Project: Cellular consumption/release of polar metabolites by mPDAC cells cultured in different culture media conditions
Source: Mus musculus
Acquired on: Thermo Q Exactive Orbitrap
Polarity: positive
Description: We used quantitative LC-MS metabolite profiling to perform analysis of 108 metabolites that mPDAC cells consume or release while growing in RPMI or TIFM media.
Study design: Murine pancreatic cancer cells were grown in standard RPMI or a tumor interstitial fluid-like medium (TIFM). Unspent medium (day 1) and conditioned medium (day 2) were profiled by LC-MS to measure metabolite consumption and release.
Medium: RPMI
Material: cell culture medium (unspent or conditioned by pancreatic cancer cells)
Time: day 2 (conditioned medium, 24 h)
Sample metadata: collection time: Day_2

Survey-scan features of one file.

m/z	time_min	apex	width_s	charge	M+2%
288.124	4.96	7.4e4	21	-	-
234.918	4.96	5.1e4	35	-	-
210.134	4.98	3.0e5	15	-	-
206.123	4.98	2.4e5	17	-	-
137.038	4.98	5.6e4	11	-	-
258.171	5.00	8.7e4	19	-	-
244.141	5.00	6.3e4	17	-	-
133.064	5.00	4.6e4	8	-	-
135.067	5.02	9.7e4	17	-	-
144.066	5.02	7.8e4	22	-	-
217.119	5.02	6.0e4	29	-	-
163.108	5.02	5.7e4	39	-	-
134.100	5.02	5.1e4	12	-	-
260.161	5.02	4.9e4	27	-	-
117.080	5.04	3.0e5	12	-	-
309.152	5.04	8.9e4	14	-	-
180.106	5.04	6.6e4	10	-	-
226.149	5.04	5.7e4	16	-	-
225.197	5.04	5.7e4	35	-	-
444.895	5.04	4.8e4	82	-	-
228.233	5.04	4.8e4	45	-	-
232.191	5.04	4.4e4	13	-	-
281.170	5.06	5.1e4	42	-	-
117.097	5.08	2.1e5	16	-	-
117.074	5.08	1.8e5	10	-	-
89.079	5.08	7.6e4	13	-	-
157.074	5.08	5.9e4	16	-	-
239.212	5.08	5.2e4	23	-	-
305.125	5.10	2.3e5	20	-	-
117.093	5.10	1.6e5	11	-	-
218.139	5.10	1.0e5	25	-	-
165.105	5.10	6.2e4	22	-	-
681.483	5.10	5.2e4	31	-	-
183.116	5.12	6.2e5	16	-	-
116.079	5.12	3.5e5	8	-	-
454.420	5.12	3.0e5	14	1	-
146.118	5.12	3.0e5	22	-	-
158.112	5.12	2.3e5	12	-	-
117.099	5.12	1.9e5	7	-	-
117.066	5.12	1.4e5	16	-	-
117.069	5.12	1.0e5	12	-	-
172.093	5.12	9.8e4	18	-	-
255.145	5.12	7.4e4	16	-	-
243.104	5.12	7.2e4	16	-	-
408.369	5.12	6.7e4	64	-	-
152.057	5.12	6.4e4	29	-	-
291.133	5.12	5.8e4	17	-	-
333.122	5.12	5.8e4	14	-	-
507.363	5.12	4.4e4	6	-	-
399.891	5.12	4.4e4	21	-	-
139.067	5.14	3.6e5	16	-	-
128.954	5.14	3.1e5	145	-	-
336.196	5.14	1.7e5	14	-	-
184.097	5.14	1.4e5	14	-	-
203.092	5.14	1.0e5	13	-	-
111.056	5.14	6.2e4	54	-	-
272.151	5.14	5.7e4	48	-	-
238.200	5.14	5.5e4	75	-	-
193.127	5.14	5.3e4	18	-	-
232.648	5.14	4.8e4	13	-	-
145.109	5.14	4.6e4	29	-	-
175.098	5.14	4.5e4	12	-	-
215.139	5.14	4.5e4	17	-	-
228.173	5.16	4.5e5	17	-	-
251.131	5.16	3.3e5	17	-	-
355.217	5.16	3.2e5	14	1	-
89.090	5.16	3.2e5	14	-	-
228.145	5.16	2.5e5	19	-	-
202.108	5.16	2.4e5	17	-	-
211.138	5.16	1.2e5	19	-	-
159.553	5.16	1.0e5	13	-	-
324.092	5.16	9.3e4	13	-	-
230.145	5.16	8.8e4	7	-	-
345.226	5.16	8.6e4	16	-	-
234.160	5.16	6.4e4	10	-	-
232.156	5.16	6.4e4	10	-	-
145.134	5.16	6.1e4	12	-	-
234.186	5.16	4.5e4	7	-	-
133.064	5.16	4.4e4	16	-	-
116.079	5.18	4.4e5	6	-	-
100.112	5.18	1.7e5	48	-	-
115.123	5.18	1.0e5	70	-	-
115.070	5.18	8.2e4	10	-	-
180.094	5.18	5.2e4	12	-	-
540.448	5.18	5.0e4	33	-	-
141.066	5.18	4.4e4	18	-	-
117.081	5.20	5.6e5	13	-	-
117.103	5.20	1.1e5	11	-	-
246.115	5.20	7.1e4	19	-	-
144.928	5.20	5.1e4	71	-	-
227.169	5.20	4.4e4	11	-	-
391.962	5.20	4.4e4	14	-	-
242.100	5.22	5.9e5	20	-	-
177.069	5.22	1.6e5	25	-	-
157.170	5.22	8.0e4	49	-	-
209.154	5.22	7.4e4	34	-	-
163.076	5.22	6.3e4	39	-	-
335.073	5.22	6.2e4	8	-	-
531.290	5.22	5.7e4	14	-	-
361.174	5.24	2.8e5	11	-	-
212.102	5.24	7.8e4	11	-	-
98.072	5.24	5.0e4	29	-	-
318.301	5.24	5.0e4	20	-	-
231.153	5.24	4.7e4	13	-	-
292.118	5.26	8.7e4	24	-	-
242.114	5.26	8.1e4	20	-	-
444.218	5.26	7.2e4	10	-	-
335.067	5.26	6.0e4	8	-	-
828.732	5.26	5.6e4	24	-	-
222.113	5.28	5.7e4	28	-	-
232.118	5.30	5.5e4	44	-	-
350.121	5.32	1.4e5	17	-	-
127.123	5.32	1.0e5	16	-	-
326.197	5.32	5.8e4	14	-	-
311.315	5.32	4.4e4	7	-	-
166.064	5.34	1.7e5	11	-	-
108.068	5.34	6.6e4	46	-	-
142.123	5.34	5.0e4	76	-	-
134.147	5.34	5.0e4	10	-	-
166.079	5.36	5.7e5	8	-	-
198.088	5.36	4.1e5	16	-	-
267.078	5.36	2.6e5	16	-	-
135.123	5.36	8.6e4	11	-	-
138.067	5.36	6.3e4	25	-	-
98.799	5.36	5.0e4	17	-	-
215.140	5.36	4.7e4	8	-	-
280.155	5.36	4.6e4	10	-	-
153.141	5.38	3.8e5	14	-	-
131.091	5.38	2.8e5	16	-	-
159.548	5.38	1.4e5	42	-	-
212.104	5.38	1.4e5	14	-	-
316.118	5.38	9.8e4	17	-	-
348.159	5.38	9.2e4	14	-	-
211.170	5.38	8.2e4	17	-	-
244.119	5.38	7.7e4	46	-	-
164.113	5.38	6.5e4	28	-	-
149.024	5.38	6.3e4	58	-	-
119.329	5.38	4.6e4	22	-	-
159.487	5.38	4.4e4	11	-	-
518.902	5.38	4.3e4	14	-	-
271.362	5.38	4.3e4	31	-	-
158.118	5.40	1.6e5	19	-	-
468.390	5.40	8.9e4	34	-	-
159.490	5.40	7.2e4	41	-	-
125.091	5.40	5.9e4	7	-	-
385.326	5.40	5.2e4	31	-	-
156.102	5.40	5.1e4	38	-	-
340.921	5.40	5.1e4	18	-	-
232.649	5.40	5.0e4	14	-	-
146.713	5.40	4.3e4	17	-	-
210.051	5.42	3.3e5	16	-	-
174.113	5.42	2.1e5	14	-	-
204.123	5.42	1.9e5	24	-	-
159.550	5.42	1.4e5	13	-	-
298.115	5.42	1.4e5	20	-	-
253.196	5.42	7.2e4	16	-	-
204.107	5.42	7.1e4	12	-	-
238.200	5.42	7.1e4	10	-	-
424.008	5.42	7.0e4	24	-	-
159.608	5.42	6.4e4	26	-	-
246.134	5.42	6.1e4	13	-	-
216.123	5.42	6.0e4	31	-	-
350.418	5.42	5.9e4	36	-	-
203.115	5.42	5.9e4	5	-	-
469.814	5.42	5.8e4	24	-	-
250.889	5.42	5.8e4	29	-	-
208.109	5.42	5.4e4	55	-	-
487.990	5.42	5.4e4	17	-	-
85.261	5.42	5.3e4	11	-	-
256.783	5.42	5.3e4	16	-	-
168.775	5.42	5.2e4	31	-	-
142.117	5.42	5.0e4	14	-	-
98.002	5.42	4.9e4	13	-	-
104.427	5.42	4.9e4	22	-	-
107.608	5.42	4.6e4	7	-	-
753.952	5.42	4.4e4	7	-	-
190.087	5.44	5.7e5	17	1	-
128.108	5.44	4.8e5	16	-	-
131.049	5.44	4.3e5	17	1	-
149.060	5.44	4.1e5	18	-	-
277.166	5.44	2.6e5	14	-	-
144.081	5.44	2.2e5	16	-	-
377.174	5.44	1.5e5	13	-	-
91.054	5.44	1.3e5	14	-	-
77.039	5.44	1.2e5	11	-	-
214.100	5.44	1.0e5	22	-	-
172.076	5.44	9.2e4	16	-	-
199.170	5.44	9.1e4	12	-	-
662.510	5.44	9.1e4	12	-	-
263.135	5.44	8.5e4	20	-	-
161.108	5.44	8.0e4	6	-	-
648.462	5.44	7.9e4	46	-	-
315.159	5.44	7.6e4	11	-	-
173.129	5.44	6.7e4	18	-	-
556.364	5.44	5.5e4	13	-	-
287.220	5.44	5.2e4	32	-	-
278.212	5.44	5.2e4	14	-	-
260.994	5.44	5.1e4	10	-	-
188.445	5.44	5.0e4	43	-	-
411.562	5.44	4.9e4	18	-	-
540.536	5.44	4.8e4	16	-	-
188.489	5.44	4.8e4	8	-	-
398.233	5.44	4.7e4	28	-	-
386.328	5.44	4.7e4	12	-	-
74.852	5.44	4.4e4	14	-	-
152.945	5.44	4.4e4	22	-	-
404.219	5.46	4.8e5	17	1	-
167.084	5.46	4.8e5	14	-	-
118.065	5.46	3.6e5	16	-	-
103.054	5.46	3.2e5	10	-	-
503.422	5.46	1.9e5	16	1	-
135.076	5.46	1.4e5	10	-	-
301.950	5.46	5.6e4	35	-	-
191.165	5.46	5.4e4	12	-	-
638.340	5.46	5.3e4	18	-	-
74.097	5.48	6.0e5	10	-	-
166.107	5.48	3.2e5	10	-	-
166.068	5.48	3.0e5	12	-	-
166.111	5.48	2.2e5	10	-	-
166.103	5.48	2.0e5	12	1	-
237.137	5.48	1.8e5	17	-	-
166.098	5.48	1.7e5	10	-	-
244.064	5.48	1.4e5	18	-	-
255.207	5.48	1.1e5	24	-	-
865.312	5.48	8.9e4	19	-	-
107.049	5.48	8.5e4	18	-	-
192.160	5.48	7.1e4	42	-	-
201.113	5.48	6.1e4	19	-	-
136.105	5.48	5.5e4	34	-	-
165.625	5.48	5.2e4	14	-	-
701.630	5.48	4.8e4	14	-	-
237.124	5.48	4.4e4	18	-	-
144.157	5.48	4.3e4	26	-	-
137.083	5.50	1.7e5	17	-	-
166.060	5.50	1.5e5	11	-	-
208.138	5.50	7.8e4	18	-	-
148.076	5.50	7.3e4	18	-	-
175.108	5.50	6.6e4	12	-	-
224.129	5.50	6.0e4	47	-	-
354.189	5.50	5.7e4	13	-	-
162.562	5.50	5.2e4	37	-	-
284.197	5.50	5.1e4	11	-	-
318.301	5.50	5.0e4	11	-	-
103.956	5.50	4.7e4	17	-	-
272.151	5.50	4.6e4	20	-	-
103.054	5.52	1.9e5	6	-	-
214.065	5.52	1.1e5	19	-	-
171.077	5.52	7.8e4	19	-	-
159.492	5.52	7.1e4	29	-	-
424.000	5.52	6.7e4	14	-	-
192.272	5.52	5.5e4	37	-	-
184.731	5.52	4.9e4	34	-	-
397.112	5.52	4.7e4	12	-	-
250.043	5.54	1.2e5	18	-	-
553.885	5.54	8.3e4	8	-	-
335.072	5.54	7.9e4	8	-	-
354.285	5.54	7.9e4	10	-	-
146.093	5.54	6.1e4	26	-	-
226.108	5.54	4.8e4	34	-	-
294.443	5.54	4.7e4	20	-	-
244.933	5.54	4.4e4	6	-	-
165.076	5.56	2.3e5	16	-	-
86.097	5.56	7.4e4	61	-	-
205.119	5.56	6.8e4	20	-	-
232.191	5.56	6.7e4	23	-	-
166.118	5.56	6.7e4	17	-	-
283.166	5.56	5.8e4	17	-	-
388.343	5.56	5.6e4	19	-	-
159.113	5.56	5.1e4	24	-	-
365.207	5.56	4.5e4	8	-	-
312.111	5.58	1.9e5	18	-	-
176.092	5.58	1.0e5	28	-	-
184.118	5.58	8.4e4	14	-	-
140.119	5.58	6.5e4	18	-	-
167.101	5.58	5.7e4	18	-	-
145.118	5.60	1.9e5	17	-	-
190.050	5.60	6.4e4	46	-	-
330.203	5.60	5.2e4	25	-	-
228.233	5.60	5.1e4	7	-	-
190.958	5.60	4.4e4	14	-	-
192.143	5.62	1.1e5	19	-	-
139.098	5.62	1.0e5	19	-	-
106.536	5.62	6.7e4	6	-	-
344.228	5.62	6.1e4	48	-	-
512.505	5.62	4.9e4	24	-	-
187.058	5.64	9.9e4	16	-	-
800.710	5.64	5.6e4	10	-	-
147.077	5.64	5.1e4	7	-	-
294.102	5.64	5.1e4	14	-	-
304.301	5.66	4.5e4	12	-	-
304.212	5.66	4.4e4	11	-	-
189.074	5.68	2.1e5	17	-	-
317.141	5.68	8.0e4	19	-	-
656.893	5.68	6.1e4	6	-	-
256.176	5.68	5.0e4	20	-	-
183.078	5.68	4.5e4	8	-	-
208.133	5.68	4.3e4	13	-	-
211.130	5.70	6.1e5	19	-	-
294.142	5.70	2.5e5	20	-	-
146.081	5.70	2.0e5	25	-	-
177.124	5.70	1.1e5	19	-	-
266.183	5.70	8.5e4	12	-	-
120.066	5.70	4.5e4	19	-	-
135.067	5.72	9.9e4	19	-	-
398.129	5.72	8.2e4	22	-	-
338.119	5.72	6.3e4	23	-	-
294.128	5.72	5.5e4	8	-	-
142.117	5.72	4.3e4	12	-	-
258.134	5.74	4.8e5	23	-	-
316.137	5.74	3.6e5	26	-	-
86.096	5.74	7.0e4	7	-	-
163.090	5.74	5.3e4	13	-	-
227.139	5.74	5.2e4	17	-	-
144.102	5.74	5.1e4	14	-	-
133.064	5.74	5.1e4	19	-	-
319.112	5.74	4.8e4	7	-	-
274.142	5.76	4.2e5	20	-	-
233.112	5.76	2.3e5	17	-	-
216.135	5.76	1.6e5	8	-	-
73.538	5.76	1.5e5	22	-	-
322.911	5.76	1.1e5	32	-	-
397.199	5.76	7.6e4	12	-	-
181.100	5.76	6.5e4	11	-	-
213.197	5.76	5.1e4	12	-	-
230.139	5.78	4.9e5	30	1	-
248.150	5.78	2.2e5	24	-	-
149.083	5.78	1.0e5	28	-	-
320.109	5.78	9.0e4	11	-	-
215.139	5.78	5.8e4	12	-	-
296.124	5.78	5.8e4	12	-	-
540.448	5.78	4.8e4	8	-	-
186.124	5.78	4.8e4	12	-	-
294.138	5.80	2.9e5	24	-	-
259.138	5.80	8.0e4	22	-	-
250.988	5.80	6.9e4	16	-	-
284.197	5.80	5.2e4	13	-	-
522.873	5.80	4.8e4	19	-	-
297.163	5.82	9.4e4	20	-	-
320.152	5.82	6.7e4	22	-	-
372.133	5.82	6.5e4	19	-	-
294.182	5.82	5.7e4	6	-	-
212.165	5.82	5.1e4	12	-	-
104.067	5.82	4.9e4	18	-	-
307.142	5.84	3.4e5	13	-	-
189.089	5.84	2.5e5	16	-	-
142.057	5.84	2.4e5	7	-	-
934.499	5.84	8.0e4	8	-	-
354.286	5.84	5.0e4	13	-	-
229.096	5.84	4.8e4	8	-	-
369.154	5.86	2.7e5	12	-	-
148.118	5.86	1.2e5	49	-	-
240.110	5.86	6.4e4	11	-	-
142.086	5.86	6.2e4	13	-	-
159.089	5.88	5.4e5	13	-	-
143.060	5.88	5.2e5	17	-	-
183.090	5.88	4.4e5	16	-	-
141.059	5.88	3.6e5	17	-	-
132.066	5.88	2.0e5	11	-	-
144.067	5.88	9.0e4	13	-	-
250.080	5.88	8.1e4	12	-	-
83.411	5.88	7.7e4	5	-	-
300.202	5.88	7.2e4	80	-	-
455.189	5.88	5.6e4	13	-	-
234.918	5.88	5.1e4	11	-	-
281.169	5.88	5.0e4	31	-	-
187.121	5.90	1.8e5	13	-	-
159.028	5.90	1.3e5	11	-	-
141.066	5.90	6.4e4	8	-	-
523.462	5.90	6.2e4	11	-	-
125.091	5.90	5.9e4	30	-	-
215.103	5.90	5.7e4	18	-	-
318.301	5.90	4.5e4	11	-	-
180.019	5.92	2.4e5	17	-	-
283.118	5.92	7.4e4	7	-	-
136.097	5.92	6.9e4	52	-	-
265.157	5.92	5.2e4	5	-	-
280.140	5.94	4.7e5	24	-	-
142.079	5.94	9.9e4	13	-	-
305.100	5.94	8.6e4	13	-	-
142.082	5.94	7.6e4	10	-	-
328.185	5.94	6.0e4	5	-	-
142.046	5.96	1.1e5	11	-	-
154.123	5.96	4.6e4	12	-	-
195.135	5.98	4.3e5	17	-	-
294.206	5.98	5.5e4	10	-	-
540.536	5.98	5.0e4	29	-	-
157.170	5.98	5.0e4	6	-	-
274.154	6.00	9.7e4	7	-	-
556.442	6.00	7.9e4	10	-	-
222.113	6.00	6.4e4	29	-	-
183.161	6.00	4.5e4	13	-	-
213.114	6.00	4.4e4	24	-	-
398.375	6.02	3.6e5	17	1	-
212.104	6.02	1.7e5	11	-	-
142.134	6.02	9.8e4	14	-	-
213.160	6.02	7.6e4	23	-	-
452.395	6.02	6.6e4	31	-	-
541.363	6.02	5.0e4	8	-	-
212.102	6.02	4.9e4	10	-	-
268.141	6.04	1.8e5	14	-	-
